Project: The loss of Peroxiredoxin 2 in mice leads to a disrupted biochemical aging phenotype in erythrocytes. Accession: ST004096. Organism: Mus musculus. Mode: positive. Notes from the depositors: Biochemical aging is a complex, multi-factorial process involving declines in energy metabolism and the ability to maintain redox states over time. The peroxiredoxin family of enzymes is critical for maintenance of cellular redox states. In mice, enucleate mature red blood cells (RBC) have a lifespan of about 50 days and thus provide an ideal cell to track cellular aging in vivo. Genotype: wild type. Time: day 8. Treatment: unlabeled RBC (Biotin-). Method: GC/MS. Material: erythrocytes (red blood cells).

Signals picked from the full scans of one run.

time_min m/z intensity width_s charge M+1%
12.57 206.0 6.5e4 2 - -
12.58 95.1 9.9e4 3 - -
12.58 72.1 9.4e4 5 - -
12.58 96.1 1.0e5 3 - -
12.58 148.2 7.3e4 3 - -
12.59 80.1 2.8e5 1 - -
12.59 146.2 1.2e5 1 - -
12.59 150.1 1.0e5 1 - -
12.59 120.3 8.9e4 1 - -
12.59 135.0 7.8e4 2 - -
12.59 92.0 7.3e4 2 - -
12.59 315.2 7.2e4 1 1 34
12.59 105.1 6.9e4 1 - -
12.59 107.1 6.7e4 1 - -
12.59 79.1 2.8e5 1 - -
12.59 67.1 2.6e5 1 - -
12.59 91.1 2.3e5 1 - -
12.59 117.1 2.0e5 1 - -
12.59 133.1 1.8e5 2 - -
12.59 93.1 1.7e5 1 - -
12.59 55.1 1.6e5 2 - -
12.59 106.1 1.4e5 1 - -
12.59 74.2 1.4e5 3 - -
12.59 131.1 1.3e5 1 - -
12.59 78.1 1.0e5 1 - -
12.59 92.3 9.6e4 1 - -
12.59 129.2 8.9e4 2 - -
12.59 81.1 8.1e4 2 - -
12.59 145.1 8.0e4 1 - -
12.59 134.4 7.5e4 2 - -
12.59 119.0 7.3e4 2 - -
12.59 66.1 6.8e4 1 - -
12.59 173.2 6.6e4 1 - -
12.59 116.1 6.4e4 1 - -
12.59 132.1 5.8e4 2 - -
12.59 282.1 7.2e4 3 - -
12.60 57.1 6.1e4 3 - -
12.60 103.0 6.5e4 3 - -
12.61 298.9 8.0e4 1 - -
12.61 206.6 1.6e5 2 - -
